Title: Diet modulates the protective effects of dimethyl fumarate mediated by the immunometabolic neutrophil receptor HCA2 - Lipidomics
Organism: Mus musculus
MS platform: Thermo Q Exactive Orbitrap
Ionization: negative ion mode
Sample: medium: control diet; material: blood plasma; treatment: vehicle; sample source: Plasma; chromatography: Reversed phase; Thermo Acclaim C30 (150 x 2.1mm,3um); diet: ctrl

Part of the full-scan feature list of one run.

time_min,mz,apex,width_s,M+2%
16.06,866.6304,2.2e5,14,-
16.06,728.5611,1.6e5,10,-
16.06,1066.6276,1.4e5,18,-
16.06,1403.5932,1.3e5,20,-
16.06,1593.5396,1.3e5,20,30
16.06,1311.5596,1.3e5,18,47
16.06,1471.5817,1.2e5,20,-
16.06,868.6438,1.1e5,14,-
16.06,898.5958,1.1e5,15,-
16.06,1338.5773,9.1e4,18,-
16.06,694.6364,7.9e4,19,-
16.06,1093.6657,7.8e4,15,-
16.06,1406.5660,7.2e4,18,-
16.06,744.5570,6.2e4,17,-
16.06,1331.5461,6.1e4,15,-
16.06,966.5811,5.6e4,11,-
16.06,1297.6263,5.5e4,18,-
16.06,740.6437,4.8e4,16,-
16.06,1034.5727,4.7e4,8,-
16.06,1583.5065,4.1e4,23,-
16.06,1542.5376,4.1e4,15,-
16.06,1427.5575,3.7e4,10,-
16.08,1661.5295,7.1e4,18,-
16.08,541.4643,6.2e4,20,-
16.08,1256.6111,4.7e4,13,-
16.10,858.6399,1.0e5,11,-
16.10,1675.5451,4.3e4,15,-
16.13,668.6224,1.1e5,13,-
16.13,757.6266,4.1e4,9,-
16.15,920.6774,1.7e5,26,-
16.15,714.6272,5.3e4,11,-
16.15,1053.7649,4.8e4,9,-
16.19,876.6144,3.1e5,13,11
16.19,944.6023,1.7e5,13,21
16.19,1012.5898,1.3e5,13,27
16.19,1080.5757,9.7e4,13,-
16.19,1148.5652,7.8e4,11,-
16.19,730.5784,7.6e4,11,-
16.19,1216.5486,6.0e4,11,-
16.19,598.8547,4.3e4,82,-
16.19,1284.5383,4.1e4,11,-
16.23,859.6628,6.5e5,10,18
16.23,886.7022,3.3e5,10,16
16.23,978.6518,2.9e5,10,22
16.23,856.6928,1.5e5,12,-
16.23,900.6122,1.3e5,16,-
16.23,770.6095,1.2e5,14,-
16.23,1046.6399,9.6e4,10,-
16.23,1090.8535,9.3e4,10,-
16.23,1056.7447,9.3e4,12,-
16.23,668.5796,8.3e4,12,-
16.23,1114.6286,6.1e4,10,-
16.23,1036.5883,6.1e4,16,-
16.23,924.6185,5.8e4,10,-
16.23,960.5635,5.5e4,12,-
16.23,958.5764,4.4e4,10,-
16.23,956.6531,4.4e4,10,-
16.23,996.8245,4.1e4,31,-
16.23,992.6638,4.0e4,10,-
16.28,874.7031,7.7e5,12,19
16.28,828.6979,4.7e5,12,16
16.28,756.5949,4.3e5,14,-
16.28,678.6076,2.6e5,12,23
16.28,632.6014,1.8e5,12,-
16.28,942.6907,1.7e5,10,16
16.28,864.6755,1.4e5,12,37
16.28,693.5492,1.3e5,10,-
16.28,924.6752,1.1e5,14,-
16.28,931.7281,1.0e5,12,-
16.28,824.5824,9.8e4,14,-
16.28,894.6637,8.5e4,21,-
16.28,695.5977,8.0e4,10,-
16.28,968.6012,7.8e4,14,-
16.28,1010.6780,5.9e4,10,-
16.28,892.5692,5.1e4,17,-
16.28,466.9394,4.5e4,82,-
16.28,1104.5763,4.3e4,14,-
16.28,892.6946,3.9e4,10,-
16.32,832.6264,3.2e5,10,-
16.32,714.8459,7.2e4,34,-
16.32,634.6166,5.4e4,12,-
16.32,684.5464,4.8e4,11,-
16.32,564.9384,3.8e4,36,-
16.36,922.6954,2.8e5,22,-
16.36,1510.9413,7.1e4,13,-
16.36,990.6814,5.5e4,24,-
16.39,784.6266,1.9e5,17,-
16.39,652.6286,1.6e5,11,-
16.39,820.6486,1.1e5,22,17
16.39,852.6146,4.0e4,14,-
16.42,723.5973,3.6e5,9,15
16.42,874.5991,1.8e5,12,-
16.42,791.5847,1.7e5,11,-
16.42,859.5749,9.8e4,9,-
16.42,927.5606,6.9e4,9,-
16.42,1078.5624,6.1e4,9,-
16.42,995.5495,5.8e4,9,-
16.42,1063.5371,5.8e4,9,-
16.42,666.6440,5.5e4,9,-
16.42,1146.5496,4.8e4,9,-
16.42,605.8901,4.2e4,34,-
16.42,1131.5246,4.1e4,7,-
16.45,732.5948,2.4e5,12,-
16.45,847.6648,1.7e5,12,-
16.45,1018.7457,9.9e4,10,-
16.45,654.6070,9.8e4,12,-
16.45,942.5863,9.7e4,12,-
16.45,724.6486,9.0e4,12,-
16.45,608.6006,7.2e4,10,-
16.45,1010.5741,7.1e4,12,-
16.45,928.8391,5.2e4,34,-
16.45,1214.5353,4.3e4,9,-
16.45,972.7405,4.3e4,10,-
16.45,728.6452,4.2e4,10,-
16.45,1199.5108,3.8e4,7,-
16.48,834.6416,5.0e5,14,16
16.48,678.6429,1.1e5,12,-
16.48,860.8516,7.6e4,31,-
16.48,970.6171,6.2e4,11,-
16.48,800.5833,5.5e4,10,-
16.48,874.8675,5.4e4,31,-
16.48,1038.6047,5.4e4,12,-
16.48,1106.5903,4.6e4,17,-
16.48,630.8881,4.5e4,34,-
16.51,685.5936,5.2e5,11,-
16.51,736.6481,4.8e5,11,13
16.51,885.7099,3.4e5,14,-
16.51,808.5214,2.8e5,11,87
16.51,791.5390,2.4e5,11,-
16.51,940.7995,2.3e5,9,-
16.51,706.6373,1.9e5,11,-
16.51,774.5284,1.8e5,11,-
16.51,774.5599,1.8e5,11,60
16.51,781.5102,1.6e5,11,-
16.51,830.5951,1.4e5,89,-
16.51,1020.7455,1.4e5,12,-
16.51,902.6293,1.1e5,14,21
16.51,1166.5348,9.0e4,11,-
16.51,728.5397,8.3e4,11,-
16.51,953.6975,8.1e4,14,-
16.51,1163.7540,7.5e4,17,-
16.51,769.6483,6.9e4,11,-
16.51,726.5403,6.8e4,9,-
16.51,783.5077,6.4e4,17,-
16.51,1234.5210,5.3e4,12,-
16.51,700.9136,5.2e4,30,-
16.51,632.9268,4.7e4,36,-
16.51,1089.6737,4.1e4,12,-
16.51,1021.6860,4.1e4,17,-
16.51,924.7075,4.0e4,14,-
16.51,825.6875,3.8e4,9,-
16.51,786.6338,3.8e4,12,-
16.55,826.5971,4.1e5,12,16
16.55,826.6795,3.8e5,10,-
16.55,847.6964,3.1e5,17,16
16.55,894.5847,2.1e5,12,-
16.55,900.6700,1.7e5,19,21
16.55,962.5721,1.5e5,12,-
16.55,1030.5600,1.3e5,12,-
16.55,1098.5475,1.1e5,12,-
16.55,729.5464,1.0e5,16,-
16.55,940.6717,9.0e4,8,-
16.55,806.8788,6.9e4,34,-
16.55,676.6268,5.6e4,10,-
16.55,1032.7411,5.5e4,14,-
16.55,1302.5087,4.6e4,10,-
16.55,537.9021,3.8e4,33,-
16.60,896.6770,4.7e5,20,-
16.60,964.6616,8.1e4,14,-
16.60,698.8752,4.7e4,36,-
16.60,942.8542,4.3e4,31,-
16.60,983.6725,4.0e4,10,-
16.63,1032.6526,5.9e4,10,-
16.63,782.8352,4.8e4,34,-
16.63,966.6779,4.8e4,12,-
16.65,688.6027,6.5e5,9,34
16.65,715.6219,4.2e5,9,-
16.65,782.6079,3.0e5,12,-
16.65,933.7426,2.8e5,20,19
16.65,914.6902,1.3e5,18,35
16.65,766.6196,1.1e5,9,-
16.65,1008.7415,8.4e4,24,-
16.65,976.7405,5.9e4,16,-
16.65,832.6068,5.6e4,52,-
16.71,656.5761,7.6e5,12,39
16.71,710.6316,5.0e5,12,14
16.71,959.7573,3.8e5,20,26
16.71,914.7818,2.2e5,10,-
16.71,876.6111,2.1e5,15,-
16.71,765.5218,1.9e5,10,-
16.71,742.6586,1.7e5,12,-
16.71,862.6563,1.5e5,20,-
16.71,782.5083,1.3e5,22,-
16.71,784.5009,1.3e5,10,-
16.71,946.8079,1.2e5,7,-
16.71,962.6877,1.2e5,15,-
16.71,878.6249,1.2e5,10,-
16.71,734.5919,1.1e5,10,-
16.71,1553.5824,9.6e4,23,-
16.71,680.6194,9.5e4,15,-
